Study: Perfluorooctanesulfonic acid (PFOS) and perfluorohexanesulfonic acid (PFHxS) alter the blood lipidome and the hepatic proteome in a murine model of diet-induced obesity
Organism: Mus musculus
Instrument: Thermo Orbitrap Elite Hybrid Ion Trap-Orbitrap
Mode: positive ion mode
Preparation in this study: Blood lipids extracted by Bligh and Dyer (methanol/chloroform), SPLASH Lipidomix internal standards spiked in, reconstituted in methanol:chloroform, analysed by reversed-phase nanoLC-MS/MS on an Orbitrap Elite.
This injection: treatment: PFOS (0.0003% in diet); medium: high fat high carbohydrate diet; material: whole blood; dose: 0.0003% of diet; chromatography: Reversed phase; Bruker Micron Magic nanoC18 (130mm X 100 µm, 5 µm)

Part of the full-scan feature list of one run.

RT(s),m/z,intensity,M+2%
58,365.105,1.0e4,-
61,736.843,9.4e3,-
62,787.841,1.2e4,-
62,923.815,8.6e3,-
62,651.866,7.8e3,-
69,838.838,1.6e4,-
69,974.812,1.2e4,-
69,702.863,8.5e3,-
69,1110.787,8.3e3,-
75,467.102,4.3e4,15
75,393.083,9.8e3,-
75,393.297,8.1e3,-
75,394.083,7.7e3,-
75,541.121,7.6e3,19
116,850.251,2.9e4,51
116,815.214,1.5e4,55
116,436.089,1.2e4,-
131,464.143,8.2e3,-
181,393.083,8.9e3,-
276,430.888,1.4e4,77
325,430.888,1.6e4,-
325,432.885,1.2e4,-
344,430.888,1.1e4,-
344,432.885,9.7e3,41
353,815.214,2.3e4,58
381,850.251,9.2e3,-
416,850.251,5.8e4,55
416,815.214,2.5e4,51
416,776.233,1.3e4,-
424,430.888,1.6e4,-
424,432.885,1.2e4,44
441,432.885,1.0e4,-
450,850.251,2.8e4,48
450,815.214,1.3e4,55
450,1037.270,1.2e4,78
450,1072.307,1.1e4,-
495,430.888,1.3e4,75
508,850.251,3.2e4,55
508,815.214,1.5e4,47
508,1072.307,1.2e4,-
